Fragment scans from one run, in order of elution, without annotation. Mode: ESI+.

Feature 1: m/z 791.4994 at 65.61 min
124.9998 3
184.0735 100
185.0770 23
186.0775 10
666.6139 2

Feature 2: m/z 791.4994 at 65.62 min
183.9760 100
184.9649 22
186.0079 8
321.9557 8
417.4500 16
435.4600 29
606.6402 10
666.7265 5
667.7693 3
731.6805 3
772.7265 7
773.7809 5
774.5323 4

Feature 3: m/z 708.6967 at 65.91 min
184.0695 3
411.5017 12
581.5318 3
603.7210 14
604.9639 5
632.7921 61
650.7543 100
651.6141 4
652.7402 4
653.6966 2
663.6188 56
690.7626 4
691.8116 14
700.1874 4

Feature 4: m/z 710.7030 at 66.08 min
311.3809 8
495.5914 6
564.6920 16
565.7381 100
586.7678 8
587.7515 47
634.8954 14
647.8558 7
652.7116 29
654.6513 41
655.7344 26
665.6296 28
692.8097 17
693.7186 20

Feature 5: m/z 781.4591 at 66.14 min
340.0317 17
389.4257 43
392.3207 4
407.4274 100
639.7131 4
640.7307 6
721.5823 5
722.5917 3
762.5336 2
763.7416 8
764.5102 20

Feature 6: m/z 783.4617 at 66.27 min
340.0182 20
341.0616 9
342.0720 17
389.4242 45
391.4492 38
407.4203 100
408.4700 80
409.4896 91
599.6567 6
723.6187 46
724.6765 25
764.9730 8
765.6633 18
766.5778 43

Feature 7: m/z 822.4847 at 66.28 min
184.0131 100
264.3235 3
462.5177 5
526.3917 2
554.5391 4
639.6810 6
642.9412 4
681.8089 3
762.7946 12
763.6865 52
764.6541 2
779.8637 2
803.9776 3
804.9152 4

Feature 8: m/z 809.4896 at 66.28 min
124.9998 3
146.9818 29
184.0734 93
185.0771 5
586.5913 2
603.5347 5
604.5448 3
625.5150 9
626.5839 100
749.4997 3
750.5782 43

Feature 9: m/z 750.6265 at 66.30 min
124.9998 3
146.9816 3
184.0734 100
185.0770 23
186.0778 9
626.5840 17

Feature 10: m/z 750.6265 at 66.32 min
184.0016 100
185.0070 25
186.0172 10
364.2928 4
390.3420 4
626.7208 27
732.7271 3

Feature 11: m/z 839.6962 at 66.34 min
183.9647 100
654.5695 3
656.7184 5
698.8336 4
762.7069 7
779.7844 9
780.7112 59
792.6342 16
796.7858 2
821.8412 24
830.6855 5

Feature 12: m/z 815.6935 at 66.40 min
183.9996 100
184.9980 12
185.9848 4
797.8329 17

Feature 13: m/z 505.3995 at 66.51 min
123.0331 10
137.0311 12
151.1532 10
165.2037 9
179.2314 8
193.1525 11
235.2971 8
393.4229 10
445.3932 14
447.4666 9
486.4171 9
487.5868 100
488.5336 20
496.9146 14

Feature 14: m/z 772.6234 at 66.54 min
184.0141 100
504.4337 7
508.5203 2
631.6569 5
711.6055 6
712.6544 54
713.6496 28
753.9163 3
754.8790 4
755.7828 4

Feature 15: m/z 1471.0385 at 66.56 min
715.6058 11
836.8567 15
849.7705 21
851.6852 20
870.4015 31
877.5507 15
880.4725 32
897.6920 37
904.6702 16
947.6625 11
1214.7970 20
1369.6121 26
1405.7975 38
1471.0471 100

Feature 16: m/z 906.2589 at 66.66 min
149.0448 71
221.0844 92
225.0430 55
239.0949 39
281.0512 54
285.0097 46
299.0620 54
300.0618 24
341.0178 87
342.0180 46
355.0701 100
356.0706 63
359.0285 86
360.0288 44

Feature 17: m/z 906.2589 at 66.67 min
149.0449 43
221.0844 69
225.0430 39
239.0951 26
266.9987 9
281.0511 44
285.0098 29
299.0618 41
341.0176 69
355.0701 100
359.0285 69
400.9846 17
415.0369 19
429.0884 33

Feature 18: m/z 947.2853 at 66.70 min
492.5005 29
520.4669 25
764.7108 34
816.0497 46
816.8538 49
862.0189 41
862.7803 52
886.6689 55
887.7310 100
888.6560 57
889.8422 25
911.8788 29
928.8964 67
929.8423 96

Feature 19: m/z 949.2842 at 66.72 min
492.5179 21
520.6006 15
817.8762 33
849.2018 11
863.7729 19
864.8928 46
888.7365 19
889.8102 100
890.7045 30
900.4813 14
914.0287 15
930.9948 30
932.0540 55
940.6754 15

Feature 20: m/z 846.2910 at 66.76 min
146.9818 10
147.0656 9
149.0448 47
184.0733 60
207.0325 15
221.0843 100
225.0429 70
239.0950 40
281.0510 37
295.1030 21
299.0617 33
355.0700 11
663.5696 11
787.5612 17

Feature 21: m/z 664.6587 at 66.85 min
551.4308 4
552.5589 16
606.9315 3
607.8000 18
608.5446 100
609.3402 3
629.6243 4
646.7721 17
647.6771 11

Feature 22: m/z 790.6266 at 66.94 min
183.9965 100
184.9854 13
186.0038 3
605.6416 11
649.6738 4
666.7137 7
772.8303 2

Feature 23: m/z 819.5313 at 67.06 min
95.0852 2
124.9997 10
184.0733 100
185.0767 23
186.0775 13
322.0163 3

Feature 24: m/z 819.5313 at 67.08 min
184.0227 17
185.1358 8
322.0650 15
463.5521 100
634.6373 20
677.7238 4
678.9296 4
759.6868 5
760.7177 35
790.4434 4
801.0016 5
801.8534 13
802.8001 13
810.3711 4

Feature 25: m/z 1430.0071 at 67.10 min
551.7654 24
577.5869 31
579.6387 18
603.7435 47
831.7812 19
850.6188 42
851.4943 46
852.5851 60
853.5791 100
854.6069 35
1015.7476 18
1369.3971 29
1412.0819 52
1413.1014 30

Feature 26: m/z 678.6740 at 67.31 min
133.0857 10
136.8895 6
184.0734 100
233.8195 6
264.2686 37
316.3943 8
352.3994 6
354.1748 6
387.1607 6
437.3433 6
443.0617 7
659.6470 6
660.6533 13
660.7142 11

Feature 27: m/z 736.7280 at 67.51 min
184.0318 87
185.1297 23
186.1329 16
591.7997 80
612.8247 18
613.7347 75
673.7003 11
676.7617 11
678.8478 20
701.8350 51
718.8639 81
719.7480 100
720.6675 14
736.7291 82

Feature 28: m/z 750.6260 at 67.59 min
184.0322 100
185.0350 29
186.0030 9
364.2745 6
387.4470 3
390.4003 7
479.5691 6
493.5331 7
507.5637 8
626.6935 25
732.7812 5
733.8741 3

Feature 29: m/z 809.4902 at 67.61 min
184.0129 2
340.0337 19
417.4774 60
418.4934 3
434.8256 8
435.5156 100
436.4710 6
627.6401 2
749.5905 5
750.6807 26
751.6362 10
792.3764 14

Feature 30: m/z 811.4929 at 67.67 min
95.0855 4
97.1007 3
109.1005 3
146.9817 20
184.0733 100
340.0021 4
341.9958 3
605.5473 7
627.5264 10
627.5927 7
628.5424 7
751.5030 8
751.6101 5
752.6088 6

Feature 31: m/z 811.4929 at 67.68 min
184.0300 15
340.1771 7
341.1531 3
342.1016 8
419.4984 21
435.5127 41
436.5329 23
627.7477 13
628.6391 7
750.7728 4
751.7108 100
752.7042 49
793.4899 7
794.6062 13

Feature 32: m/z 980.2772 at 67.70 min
147.0656 17
149.0447 85
221.0842 88
225.0429 61
239.0949 35
281.0509 100
285.0091 38
299.0613 79
341.0173 87
344.9762 23
355.0697 89
359.0283 84
415.0368 39
429.0885 21

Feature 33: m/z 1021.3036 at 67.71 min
184.0728 41
329.9592 34
330.9607 100
388.0323 13
389.0329 31
390.0337 97
496.5443 32
497.5466 30
524.5762 31
525.5803 37
808.5815 12
820.5832 23
838.5993 11
962.5762 9

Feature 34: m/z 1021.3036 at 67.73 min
331.0430 14
388.9923 11
390.0190 41
496.5977 45
497.6924 42
524.6307 48
525.7026 34
838.7955 8
960.7473 11
961.6742 50
962.6846 100
963.7906 9
1002.9989 14
1003.9765 14

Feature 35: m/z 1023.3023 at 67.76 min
331.1616 26
390.1439 56
498.6912 12
525.1360 13
525.7590 20
838.7949 16
839.7866 24
934.9973 10
963.1006 30
963.8278 100
964.9072 39
980.3248 16
1005.1545 63
1006.2802 52

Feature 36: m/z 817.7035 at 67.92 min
184.0317 100
185.0031 24
186.0022 6
799.8802 21

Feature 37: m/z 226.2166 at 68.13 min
86.1065 80
100.1248 48
136.0391 11
140.0865 26
150.1565 19
166.1546 97
167.0822 49
169.1855 11
180.1359 32
183.9852 12
185.0189 17
194.2248 15
208.1493 100
209.2228 29

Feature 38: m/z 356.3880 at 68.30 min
171.1656 2
202.0860 3
255.2825 4
267.1084 4
268.0677 4
269.0491 4
281.2668 2
282.2549 3
296.1684 3
298.1629 3
311.3563 3
338.4000 100
339.3364 34
340.1631 4

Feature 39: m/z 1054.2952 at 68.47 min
149.0448 59
221.0842 79
225.0429 51
239.0950 35
281.0510 71
285.0093 43
299.0616 67
341.0175 56
344.9763 15
355.0698 100
359.0283 53
400.9847 19
415.0363 36
429.0872 13

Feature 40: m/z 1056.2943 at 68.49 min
149.0449 82
221.0841 100
225.0427 56
239.0946 38
281.0512 82
285.0095 40
299.0613 67
341.0174 56
355.0695 88
356.0701 47
357.0671 31
359.0284 50
361.0264 24
415.0367 28

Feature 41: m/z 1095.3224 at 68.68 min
389.9261 14
490.4228 40
492.4594 21
603.7838 22
771.5673 16
810.9794 17
908.3798 14
1007.7970 18
1020.6394 20
1036.0200 18
1037.7402 14
1059.0850 17
1077.1517 100
1078.1128 73

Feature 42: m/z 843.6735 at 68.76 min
183.9985 100
184.9947 18
185.9879 5
522.6110 3
548.5829 7
571.6387 3
572.6216 6
658.8158 4
783.7776 4
784.7028 7
807.9673 3
825.2215 4
825.8761 36
826.7953 22

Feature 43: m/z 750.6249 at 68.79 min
183.9725 100
184.9939 29
186.0359 11
361.3441 4
364.2701 11
387.3148 6
390.2899 15
392.4503 3
609.5917 4
626.6635 23
627.6992 2
708.5482 2
732.8602 12
733.7145 3

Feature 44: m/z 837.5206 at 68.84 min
146.9817 11
184.0733 2
614.6228 2
632.6345 2
654.6152 100
778.6074 44

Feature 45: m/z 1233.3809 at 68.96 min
311.2107 87
445.2819 63
461.3718 54
604.5848 66
609.5019 55
630.6593 53
815.8640 70
843.0378 59
918.2964 61
979.1049 81
1189.7052 76
1202.1875 77
1216.3491 100
1217.4218 60

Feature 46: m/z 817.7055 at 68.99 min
184.0249 100
185.0003 23
185.9975 7
799.8022 25

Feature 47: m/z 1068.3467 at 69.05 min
147.0656 11
149.0448 63
167.0555 9
207.0323 19
209.0119 9
221.0843 91
222.0846 21
225.0429 100
226.0432 19
239.0949 36
281.0508 42
282.0524 15
299.0617 38
300.0622 13

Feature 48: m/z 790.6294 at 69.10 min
184.0201 100
185.0093 10
186.1387 3
519.5784 3
605.6649 52
649.8104 10
666.7733 6
747.6931 4
772.9254 7
773.8638 6

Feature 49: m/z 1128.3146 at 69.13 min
149.0448 74
221.0843 100
225.0431 73
239.0951 40
281.0511 74
282.0513 25
285.0096 49
299.0618 69
341.0174 69
342.0177 28
355.0698 84
356.0703 34
359.0286 69
360.0286 31

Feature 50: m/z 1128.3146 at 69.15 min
149.0449 70
221.0844 95
225.0432 65
239.0951 37
281.0512 76
285.0096 40
299.0619 66
341.0176 69
344.9768 20
355.0700 100
359.0287 71
400.9842 23
415.0367 28
429.0889 21

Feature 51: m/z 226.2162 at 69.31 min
72.1034 70
138.1455 15
140.1582 15
141.0905 37
166.1669 100
167.1011 48
168.1620 31
180.1330 33
184.2197 15
184.9994 12
198.2139 13
208.1065 85
209.2222 52
226.2179 40

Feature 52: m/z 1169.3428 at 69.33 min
498.4494 22
532.7305 26
546.4867 79
565.3970 22
595.6699 38
740.8267 37
839.6932 29
986.8984 39
1025.4572 23
1107.2351 46
1110.3644 100
1120.2214 25
1152.2761 69
1153.2468 92

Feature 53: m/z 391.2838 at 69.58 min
71.0446 13
113.0423 28
148.9377 100
166.9991 23
261.0385 17
279.1081 100
373.3800 5

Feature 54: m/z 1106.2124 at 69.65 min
296.3315 6
297.3349 4
535.6014 2
552.6088 60
553.6114 100
554.6144 45
555.6161 5

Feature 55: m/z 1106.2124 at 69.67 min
552.9281 82
553.6680 100
554.5352 22

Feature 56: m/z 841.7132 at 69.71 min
183.9666 100
781.7018 8
782.7194 14
783.7712 9
823.7802 34

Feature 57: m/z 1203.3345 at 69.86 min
281.1340 35
282.1812 31
283.1143 36
342.2500 33
344.2639 31
355.1862 41
429.3072 100
430.2062 31
431.2331 35
505.2794 34
653.9579 73
1147.7864 56
1187.2401 92
1199.7338 43

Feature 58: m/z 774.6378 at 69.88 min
184.0048 100
390.3018 3
517.5497 6
518.4970 4
545.5413 5
546.6102 2
633.6769 3
731.6779 3
755.9126 5
756.8713 8

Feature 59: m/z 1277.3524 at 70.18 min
280.9955 38
325.1382 15
327.1234 13
341.0896 30
355.0785 100
356.2385 38
357.1166 33
429.1465 82
430.1203 44
431.2278 30
503.1970 46
504.2490 35
505.1973 18
1261.3882 13

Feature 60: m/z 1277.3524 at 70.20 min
280.9948 39
281.9500 15
325.0602 14
341.0603 33
342.0274 15
355.0738 100
356.0660 32
359.0616 12
429.0865 80
430.1154 51
503.0950 46
504.1201 27
1260.1726 16
1277.3389 14

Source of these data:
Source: Homo sapiens
Mass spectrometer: LTQ Orbitrap Velos
Method: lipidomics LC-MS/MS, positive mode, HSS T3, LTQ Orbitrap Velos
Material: primary lung fibroblasts
Treatment: icMERS-CoV infection
Time: 48 h
Title: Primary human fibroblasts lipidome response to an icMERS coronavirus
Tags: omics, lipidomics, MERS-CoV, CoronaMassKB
